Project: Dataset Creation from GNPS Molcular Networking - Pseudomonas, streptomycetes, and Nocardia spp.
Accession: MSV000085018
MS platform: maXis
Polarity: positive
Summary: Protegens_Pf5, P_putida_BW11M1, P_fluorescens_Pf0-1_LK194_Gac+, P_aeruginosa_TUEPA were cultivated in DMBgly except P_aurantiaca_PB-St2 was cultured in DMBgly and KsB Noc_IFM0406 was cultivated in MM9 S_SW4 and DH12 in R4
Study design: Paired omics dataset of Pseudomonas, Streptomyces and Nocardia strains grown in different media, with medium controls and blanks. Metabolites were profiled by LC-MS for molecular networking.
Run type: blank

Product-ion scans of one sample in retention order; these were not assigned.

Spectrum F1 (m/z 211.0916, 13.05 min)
#m/z;Relative
84.9599;61
167.0607;30
169.0764;326
170.0794;41
185.0720;50
192.0686;49
193.0764;999
194.0795;167

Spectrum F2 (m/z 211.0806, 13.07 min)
#m/z;Relative
84.9599;71
167.0609;38
169.0763;326
170.0795;37
185.0715;54
192.0685;45
193.0763;999
194.0795;143

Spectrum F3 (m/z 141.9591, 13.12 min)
#m/z;Relative
56.9426;70
56.9644;114
60.9860;139
62.9823;212
70.0646;49
78.9978;105
80.9931;316
83.0848;78
84.9596;999
89.9942;50
90.9895;155
97.0075;74
97.9911;65
99.9796;72
101.9498;174
104.0091;495
110.9887;49
116.9721;90
122.0193;648
123.9678;55
134.9422;58
137.9776;49

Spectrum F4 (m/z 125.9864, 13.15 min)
#m/z;Relative
55.9345;27
56.9649;29
68.9818;30
69.0326;26
76.0395;33
78.0342;56
80.0496;173
82.9809;53
84.0095;31
84.9599;999
86.9639;22
86.9922;40
100.0229;25
102.9703;23
110.9746;29
119.0372;24
124.0394;147
124.0875;28

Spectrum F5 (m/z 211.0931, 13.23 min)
#m/z;Relative
84.9599;43
169.0765;270
170.0796;40
185.0711;56
192.0687;50
193.0765;999
194.0796;151

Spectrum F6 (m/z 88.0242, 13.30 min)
#m/z;Relative
55.9338;167
55.9810;360
56.9645;615
62.9815;105
65.0380;117
68.9521;103
69.0349;103
70.0444;79
70.0652;796
71.9400;108
72.9375;765
80.9945;185
81.0298;97
81.9382;281
82.9807;999
83.9839;105
85.9758;97

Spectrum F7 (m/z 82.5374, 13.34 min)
#m/z;Relative
56.9644;311
60.9573;245
60.9856;999
61.0085;324
62.9811;966
65.9653;953
66.9851;205
67.0159;278
71.9830;199
79.0180;284
80.0358;364
80.9934;913

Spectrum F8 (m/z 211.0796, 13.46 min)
#m/z;Relative
84.9599;52
167.0611;25
169.0766;288
170.0799;35
185.0717;49
192.0685;39
193.0765;999
194.0798;149

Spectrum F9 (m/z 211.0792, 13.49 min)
#m/z;Relative
84.9599;59
167.0609;21
169.0763;293
170.0799;50
185.0721;63
192.0684;64
193.0765;999
194.0799;152

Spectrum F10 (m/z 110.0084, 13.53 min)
#m/z;Relative
55.9811;201
56.9644;423
67.9337;75
68.9823;619
70.9778;79
72.9381;307
81.9378;194
81.9606;69
82.9806;406
86.9744;79
86.9931;314
87.0043;150
90.9487;148
92.0478;89
96.0104;63
96.9883;118
99.9484;999
99.9696;78
100.0249;73
100.9499;106
101.9468;80
105.0022;129

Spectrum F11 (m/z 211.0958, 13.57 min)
#m/z;Relative
84.9600;54
167.0608;29
169.0764;348
170.0800;33
185.0714;67
192.0689;52
193.0764;999
194.0800;179

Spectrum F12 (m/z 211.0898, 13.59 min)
#m/z;Relative
84.9600;24
167.0610;13
169.0766;140
170.0796;14
185.0714;29
192.0686;23
193.0765;470
194.0800;66
211.0872;999

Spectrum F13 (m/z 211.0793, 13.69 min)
#m/z;Relative
84.9598;50
167.0604;25
169.0762;288
170.0797;31
185.0717;54
192.0680;48
193.0764;999
194.0795;155

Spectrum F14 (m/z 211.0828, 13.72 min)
#m/z;Relative
84.9599;59
167.0613;28
169.0764;292
170.0800;28
185.0715;71
192.0688;41
193.0762;999
194.0793;124

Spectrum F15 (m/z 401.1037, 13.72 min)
#m/z;Relative
70.0730;47
93.0703;47
131.0018;49
183.0082;52
196.9874;54
245.0607;52
255.0020;72
260.9627;57
265.0269;124
283.0341;62
299.2726;46
301.0090;67
313.2043;63
316.3791;53
327.0620;52
333.2481;122
334.9424;64
336.9134;49
341.2420;106
366.8040;61
373.1054;48
401.1045;999

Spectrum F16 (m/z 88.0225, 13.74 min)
#m/z;Relative
55.0422;53
55.9332;57
55.9808;230
56.9651;572
59.9298;69
60.0441;80
60.9566;57
68.0491;131
70.0647;999
70.9428;55
72.0443;66
72.9370;285
78.9969;100
81.9376;115
82.0133;66
82.9824;117

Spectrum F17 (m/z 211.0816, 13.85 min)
#m/z;Relative
84.9597;67
167.0604;28
169.0764;280
170.0798;41
185.0718;47
192.0689;49
193.0765;999
194.0800;145

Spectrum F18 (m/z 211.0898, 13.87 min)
#m/z;Relative
84.9599;30
167.0611;16
169.0765;158
170.0796;18
185.0712;25
192.0686;24
193.0765;451
194.0797;79
211.0871;999

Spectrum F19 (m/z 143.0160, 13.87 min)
#m/z;Relative
60.9867;649
62.9294;91
62.9821;740
70.9784;113
78.9973;258
80.9927;578
84.9599;858
90.9898;113
91.0541;230
92.0121;79
98.0966;89
99.0046;91
101.9499;248
102.9692;121
104.0084;996
118.0646;269
118.9949;154
120.0245;83
121.9662;134
122.0190;999
123.0230;92
132.0065;83

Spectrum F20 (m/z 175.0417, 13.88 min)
#m/z;Relative
56.9646;294
80.9922;270
82.9806;159
84.9599;477
86.9759;141
88.0139;999
90.9770;215
97.9705;80
98.9750;413
99.0027;141
100.9906;114
104.0090;602
108.9875;255
112.9910;361
118.9836;331
119.0004;87
122.0195;715
126.9983;188
131.0016;571
132.0033;214
149.0112;244
150.0146;221

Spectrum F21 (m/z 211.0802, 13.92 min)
#m/z;Relative
84.9597;60
167.0602;28
169.0764;295
170.0795;45
185.0717;71
192.0688;42
193.0764;999
194.0799;155

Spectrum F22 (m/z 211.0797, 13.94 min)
#m/z;Relative
84.9599;61
167.0611;32
169.0765;345
170.0798;42
185.0719;56
192.0683;42
193.0763;999
194.0801;153

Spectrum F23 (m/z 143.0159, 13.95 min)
#m/z;Relative
56.9432;63
56.9669;89
60.9865;184
62.9820;337
70.9796;280
78.9965;173
80.9924;627
83.0499;110
84.9602;999
90.9882;256
91.0541;82
99.0037;248
100.0779;68
101.9505;104
104.0091;746
106.0412;58
113.9615;72
118.0650;188
118.9942;82
121.9662;99
122.0200;799
131.0000;82

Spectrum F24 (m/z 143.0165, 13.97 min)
#m/z;Relative
56.9646;139
60.9858;174
62.9287;155
62.9821;373
78.9977;216
80.9930;424
84.9596;774
88.9925;139
90.9889;178
91.0548;155
97.0084;102
99.0034;322
100.0770;104
101.9505;123
102.9700;85
104.0089;522
112.9916;96
116.9314;96
118.0644;201
118.9945;113
122.0194;999
140.0293;87

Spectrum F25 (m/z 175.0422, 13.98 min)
#m/z;Relative
56.9646;461
58.9597;118
80.9922;535
82.9806;181
84.9596;382
86.9750;224
88.0139;851
91.0544;165
98.9755;275
99.0034;592
104.0082;916
112.9907;260
118.9819;526
119.0043;105
122.0191;999
126.9992;296
130.0648;208
131.0019;542
132.0034;285
149.0115;253
150.0140;454
171.0523;121

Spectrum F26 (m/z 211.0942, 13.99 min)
#m/z;Relative
84.9599;58
167.0611;31
169.0766;297
170.0798;45
185.0716;54
192.0684;49
193.0764;999
194.0799;147

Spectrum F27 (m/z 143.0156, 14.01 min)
#m/z;Relative
55.9346;112
56.9647;126
60.9860;311
62.9295;192
62.9825;594
70.9800;217
72.9365;81
78.9965;269
80.9926;809
84.9599;999
90.9873;98
91.0541;128
97.9892;95
99.0061;130
99.9794;86
100.9922;95
104.0094;890
113.9622;77
118.0662;336
118.9947;90
122.0199;905
125.0055;64

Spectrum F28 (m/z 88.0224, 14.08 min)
#m/z;Relative
55.9806;154
56.9651;837
57.9341;92
58.9692;98
60.9584;81
61.0078;90
67.0023;64
68.0490;184
70.0655;999
70.9417;160
72.9372;546
72.9976;107
73.9362;66
78.9843;70
79.0178;107
79.9416;139
81.9365;126
82.9794;282

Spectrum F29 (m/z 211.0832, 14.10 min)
#m/z;Relative
84.9602;28
167.0612;12
169.0767;136
170.0800;15
185.0717;27
192.0686;33
193.0765;442
194.0798;71
211.0871;999

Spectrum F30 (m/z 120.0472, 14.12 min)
#m/z;Relative
56.9650;76
65.0384;856
66.0341;42
66.0416;75
72.0809;183
72.9364;64
78.9846;703
80.0498;42
81.9381;27
83.9760;30
92.0497;999
93.0534;54
96.9955;198
98.9921;34
99.9470;37
100.0253;53
110.0600;75
113.0013;23
113.9650;32
113.9853;35
118.0857;47
120.0443;128

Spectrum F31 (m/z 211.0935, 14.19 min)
#m/z;Relative
84.9597;67
167.0606;23
169.0765;297
170.0799;40
185.0716;59
192.0687;42
193.0765;999
194.0798;138

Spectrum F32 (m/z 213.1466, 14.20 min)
#m/z;Relative
84.9600;44
169.0765;157
170.0798;35
185.0714;29
192.0690;31
193.0764;541
194.0797;107
211.0872;999

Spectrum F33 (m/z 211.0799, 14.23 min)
#m/z;Relative
84.9599;45
167.0607;31
169.0766;293
170.0794;33
185.0712;51
192.0684;56
193.0764;999
194.0799;147

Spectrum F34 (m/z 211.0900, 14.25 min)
#m/z;Relative
84.9599;24
167.0611;14
169.0765;132
170.0795;21
185.0718;29
192.0682;26
193.0764;440
194.0798;69
211.0870;999

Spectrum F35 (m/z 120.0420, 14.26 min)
#m/z;Relative
56.9647;81
58.0645;24
62.9827;24
65.0385;999
66.0434;24
71.9532;37
72.0808;172
72.9387;43
78.9846;491
79.9847;39
80.9932;49
88.0228;42
90.9473;39
91.0552;35
92.0496;937
93.0528;63
94.0397;83
96.9951;223
99.9474;34
103.0554;35
110.0598;40
120.0454;91

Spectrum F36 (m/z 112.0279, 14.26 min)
#m/z;Relative
55.9808;260
56.9646;565
62.9824;182
67.0029;155
68.9822;507
69.0450;137
70.0396;184
70.9795;149
71.9296;132
72.9369;717
81.9373;137
82.9806;705
86.9766;114
86.9923;440
90.9472;159
99.9482;999
100.9435;248
100.9917;135
105.0030;124
108.9579;380
109.9452;143
110.0594;141

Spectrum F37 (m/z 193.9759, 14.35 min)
#m/z;Relative
58.9604;999
66.0191;196
67.0200;158
68.9829;239
82.0141;370
84.0109;195
84.9603;546
86.9928;266
98.0598;135
99.9894;103
100.0242;234
110.0095;554
111.0101;141
112.0052;106
120.0438;106
128.0195;357
129.0210;149
131.0019;135
134.9407;117
135.0452;224
152.9519;106
174.1484;131

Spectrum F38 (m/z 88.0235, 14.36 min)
#m/z;Relative
54.9853;51
55.9805;187
56.9645;250
60.0448;73
60.9863;67
70.0654;999
72.9374;671
73.0582;51
79.0175;98
80.9943;69
81.9378;159
82.9801;147
86.0970;96

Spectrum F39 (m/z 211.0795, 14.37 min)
#m/z;Relative
84.9599;54
167.0601;28
169.0764;328
170.0804;41
185.0714;61
192.0688;58
193.0763;999
194.0797;151

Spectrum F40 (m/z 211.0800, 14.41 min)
#m/z;Relative
84.9597;81
167.0600;24
169.0761;287
170.0795;47
185.0712;61
192.0687;39
193.0763;999
194.0791;142

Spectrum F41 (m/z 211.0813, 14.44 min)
#m/z;Relative
84.9597;56
167.0607;31
169.0762;286
170.0799;53
185.0714;60
192.0688;45
193.0764;999
194.0797;159

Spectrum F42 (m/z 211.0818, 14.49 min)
#m/z;Relative
84.9599;70
167.0609;26
169.0764;294
170.0795;38
185.0715;52
192.0688;54
193.0764;999
194.0796;167

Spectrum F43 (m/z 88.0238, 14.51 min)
#m/z;Relative
55.9344;114
55.9805;175
56.9648;974
57.8887;70
68.0491;56
69.0327;60
70.0648;999
71.0682;103
72.0462;136
72.9371;692
73.9363;68
74.9036;58
80.9408;64
81.9376;130
82.9812;291
86.0595;93
86.0662;83

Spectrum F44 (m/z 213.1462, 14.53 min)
#m/z;Relative
84.9597;52
169.0763;165
170.0800;24
185.0710;31
192.0688;29
193.0762;538
194.0798;106
211.0869;999

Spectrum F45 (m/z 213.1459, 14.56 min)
#m/z;Relative
84.9597;42
169.0764;137
170.0797;21
185.0711;33
192.0685;33
193.0762;513
194.0799;113
211.0870;999

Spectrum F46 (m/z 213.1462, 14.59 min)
#m/z;Relative
84.9601;54
169.0763;170
170.0799;29
185.0713;35
192.0689;26
193.0763;512
194.0797;118
211.0870;999

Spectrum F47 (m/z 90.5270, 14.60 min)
#m/z;Relative
53.0176;224
54.9369;195
55.9344;526
55.9805;497
56.9355;146
56.9648;385
59.9300;161
61.9985;151
62.9849;132
65.0393;648
65.9639;171
66.0479;156
67.0216;195
71.0289;663
72.9371;999
77.0383;429
78.9975;234
80.0334;136
80.9920;151
81.0298;146
82.0136;838
83.0152;200

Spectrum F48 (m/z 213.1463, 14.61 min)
#m/z;Relative
84.9598;44
169.0762;150
170.0798;28
185.0708;33
192.0681;23
193.0764;493
194.0798;110
211.0870;999

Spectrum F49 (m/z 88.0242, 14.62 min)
#m/z;Relative
55.9806;311
56.9645;999
57.0741;80
62.9816;104
70.0653;581
70.9413;101
71.0683;116
72.9369;898
78.9966;92
81.9368;175
82.0141;83
82.9801;359

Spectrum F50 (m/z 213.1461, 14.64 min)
#m/z;Relative
84.9599;41
169.0762;148
170.0799;33
185.0713;29
192.0686;28
193.0763;522
194.0794;105
211.0870;999

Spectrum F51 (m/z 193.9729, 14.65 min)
#m/z;Relative
58.0656;159
58.9605;848
66.0181;244
67.0200;201
76.9723;211
82.0140;320
84.0105;211
84.9588;564
86.9929;493
97.9918;236
98.9740;167
107.0499;222
110.0088;510
111.0106;165
120.0448;306
128.0200;763
130.0177;193
131.0008;391
135.0447;999
149.0107;262
151.0430;171
164.9830;183

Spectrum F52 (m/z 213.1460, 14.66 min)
#m/z;Relative
84.9595;46
169.0763;169
170.0800;27
185.0717;32
192.0687;30
193.0765;514
194.0798;110
211.0870;999

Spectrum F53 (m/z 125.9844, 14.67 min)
#m/z;Relative
56.9640;159
78.0335;68
79.0548;22
80.0497;56
80.9925;21
81.0338;27
82.0141;23
82.9805;125
84.0447;23
84.9598;999
85.0137;26
86.9554;24
96.0449;23
96.0673;23
100.0244;34
110.9760;35
124.0398;63

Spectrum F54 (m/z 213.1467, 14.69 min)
#m/z;Relative
84.9598;49
169.0762;170
170.0789;26
185.0713;39
192.0688;33
193.0763;536
194.0797;116
211.0869;999

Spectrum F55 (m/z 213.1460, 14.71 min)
#m/z;Relative
84.9599;40
169.0764;168
170.0799;35
185.0713;27
192.0688;20
193.0763;543
194.0794;112
211.0870;999

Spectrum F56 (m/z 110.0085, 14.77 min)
#m/z;Relative
56.9647;518
60.0442;94
66.0199;100
67.9347;175
68.9820;443
70.9796;180
71.9304;53
72.9364;432
82.0139;140
82.9807;232
84.9942;56
86.9929;349
87.0045;287
88.9901;68
90.9484;111
96.9878;143
98.9506;93
99.9480;999
100.0247;103
100.9414;77
103.9952;53
108.0766;59

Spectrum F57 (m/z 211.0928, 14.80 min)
#m/z;Relative
84.9599;49
169.0764;293
170.0799;39
185.0711;62
192.0681;58
193.0765;999
194.0798;181

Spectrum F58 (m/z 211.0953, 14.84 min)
#m/z;Relative
84.9597;57
167.0609;29
169.0764;325
170.0796;42
185.0717;58
192.0688;53
193.0765;999
194.0798;158

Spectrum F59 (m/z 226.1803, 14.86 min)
#m/z;Relative
56.9638;124
74.9537;160
84.9600;999
85.1007;190
86.9759;123
95.0856;172
97.1019;120
97.9693;574
97.9910;133
101.9502;467
114.9726;144
118.9431;395
119.9507;337
131.0018;356
131.9753;117
135.0296;184
135.9450;165
136.9527;161
145.9317;452
163.9413;245
184.9701;166
207.0940;160

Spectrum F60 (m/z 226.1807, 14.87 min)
#m/z;Relative
55.9342;174
84.9600;999
97.9683;250
97.9914;204
99.9886;116
101.9413;215
101.9493;215
112.9916;113
114.9725;333
117.9808;117
119.9508;375
128.9373;165
128.9500;115
129.9456;184
131.0013;165
133.0348;230
141.9598;145
143.0188;121
143.9966;290
145.9307;245
162.0062;116
163.9420;282

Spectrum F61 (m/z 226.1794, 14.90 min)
#m/z;Relative
81.0703;75
83.0853;70
84.9602;999
90.9476;87
91.0541;111
97.9685;152
97.9919;176
101.9499;243
112.9756;82
113.9646;204
114.9730;150
118.9414;114
119.9511;94
119.9610;109
124.9660;155
131.0024;198
135.9448;80
143.9966;184
159.9711;86
181.9527;87
184.9674;76
186.9561;85

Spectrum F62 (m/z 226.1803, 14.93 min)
#m/z;Relative
57.0701;111
83.0859;153
84.9596;999
91.0543;146
95.0865;110
97.9687;478
97.9909;180
101.9399;110
101.9497;357
114.9709;368
118.9431;244
119.9501;241
124.9666;217
128.9534;110
131.0019;347
136.9531;133
143.9995;143
145.9305;193
149.0126;247
181.9497;134
184.9701;198
207.0935;238

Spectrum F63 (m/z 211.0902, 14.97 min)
#m/z;Relative
84.9601;25
167.0603;10
169.0764;137
170.0796;19
185.0713;27
192.0690;20
193.0764;472
194.0800;67
211.0870;999
